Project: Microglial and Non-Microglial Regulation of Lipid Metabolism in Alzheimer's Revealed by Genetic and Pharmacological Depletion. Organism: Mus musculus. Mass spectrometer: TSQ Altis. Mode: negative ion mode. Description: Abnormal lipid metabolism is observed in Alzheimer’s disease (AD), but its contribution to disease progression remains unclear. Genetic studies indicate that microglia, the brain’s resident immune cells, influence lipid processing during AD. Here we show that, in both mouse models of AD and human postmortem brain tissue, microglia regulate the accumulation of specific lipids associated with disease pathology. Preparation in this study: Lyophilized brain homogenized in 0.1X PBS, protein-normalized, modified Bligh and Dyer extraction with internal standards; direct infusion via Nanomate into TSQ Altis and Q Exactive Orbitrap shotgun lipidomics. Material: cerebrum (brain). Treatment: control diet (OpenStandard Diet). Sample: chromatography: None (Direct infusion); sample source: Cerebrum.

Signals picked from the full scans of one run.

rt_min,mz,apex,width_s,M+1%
0.13,800.0,6.3e4,14,-
0.13,855.7,5.8e4,8,-
0.13,903.8,5.3e4,8,-
0.13,969.3,5.3e4,10,-
0.13,898.7,5.2e4,9,-
0.13,934.9,5.2e4,14,-
0.13,911.3,5.2e4,5,-
0.13,978.8,4.9e4,10,-
0.13,974.5,4.8e4,6,-
0.13,917.5,4.2e4,7,-
0.13,989.0,4.2e4,12,-
0.15,683.5,8.7e4,8,-
0.15,902.0,8.5e4,6,-
0.15,691.0,8.0e4,11,-
0.15,768.1,7.6e4,8,-
0.15,714.9,7.6e4,11,-
0.15,664.3,7.3e4,10,-
0.15,657.9,7.3e4,21,-
0.15,877.9,6.2e4,11,-
0.15,911.9,6.2e4,12,-
0.15,777.2,5.8e4,5,-
0.15,960.4,5.8e4,12,-
0.15,944.0,5.7e4,8,-
0.15,967.3,5.5e4,8,-
0.15,924.1,5.0e4,6,-
0.15,858.0,4.8e4,10,-
0.15,896.1,4.7e4,8,-
0.16,634.5,8.7e4,6,-
0.16,620.4,8.2e4,6,-
0.16,685.9,7.5e4,11,-
0.16,812.8,7.3e4,9,-
0.16,611.1,6.9e4,17,-
0.16,849.3,6.8e4,10,-
0.16,704.4,6.3e4,7,-
0.16,691.8,6.2e4,14,-
0.16,922.6,6.2e4,10,-
0.16,950.9,5.9e4,18,-
0.16,951.9,5.8e4,11,-
0.16,639.1,4.9e4,9,-
0.16,970.0,4.7e4,5,-
0.16,955.1,4.4e4,5,-
0.16,872.0,3.7e4,8,-
0.17,742.8,9.0e4,8,-
0.17,788.2,8.6e4,6,-
0.17,778.9,8.2e4,14,-
0.17,665.5,7.8e4,13,-
0.17,927.5,6.7e4,10,-
0.17,811.2,6.5e4,30,-
0.17,996.1,5.4e4,17,-
0.17,929.8,5.0e4,18,-
0.17,950.0,5.0e4,6,-
0.19,615.8,9.9e4,7,-
0.19,838.5,9.7e4,7,51
0.19,863.5,7.9e4,10,-
0.19,804.3,7.2e4,19,-
0.19,662.1,6.7e4,24,-
0.19,976.2,6.7e4,6,-
0.19,816.1,6.6e4,10,-
0.19,636.0,6.5e4,6,-
0.19,643.0,6.4e4,26,-
0.19,672.0,6.2e4,14,-
0.19,795.2,6.1e4,10,-
0.19,661.3,5.8e4,11,-
0.19,923.1,5.5e4,7,-
0.19,654.4,5.5e4,10,-
0.19,783.7,5.4e4,6,-
0.19,850.8,5.1e4,8,-
0.19,895.1,4.3e4,10,-
0.19,947.1,4.1e4,17,-
0.20,885.6,1.6e5,9,-
0.20,794.6,1.5e5,6,-
0.20,637.0,8.3e4,18,-
0.20,657.2,8.0e4,9,-
0.20,677.3,7.8e4,14,-
0.20,977.9,7.4e4,8,-
0.20,889.7,7.1e4,23,-
0.20,785.9,6.9e4,6,-
0.20,643.3,6.7e4,6,-
0.20,667.4,6.7e4,10,-
0.20,705.0,6.6e4,9,-
0.20,649.1,6.5e4,14,-
0.20,783.0,6.5e4,8,-
0.20,807.8,6.0e4,7,-
0.20,759.7,5.9e4,6,-
0.20,830.1,5.8e4,6,-
0.20,653.2,5.7e4,26,-
0.20,891.2,5.5e4,14,-
0.20,665.0,5.3e4,30,-
0.20,858.7,5.3e4,8,-
0.20,909.0,5.2e4,18,-
0.20,916.5,4.4e4,9,-
0.21,728.6,1.5e5,22,-
0.21,768.5,9.8e4,14,-
0.21,684.4,9.1e4,10,-
0.21,710.7,7.7e4,7,-
0.21,777.5,6.8e4,3,-
0.21,674.3,6.4e4,14,-
0.21,882.1,6.1e4,6,-
0.21,743.7,6.0e4,9,-
0.21,606.1,5.7e4,24,-
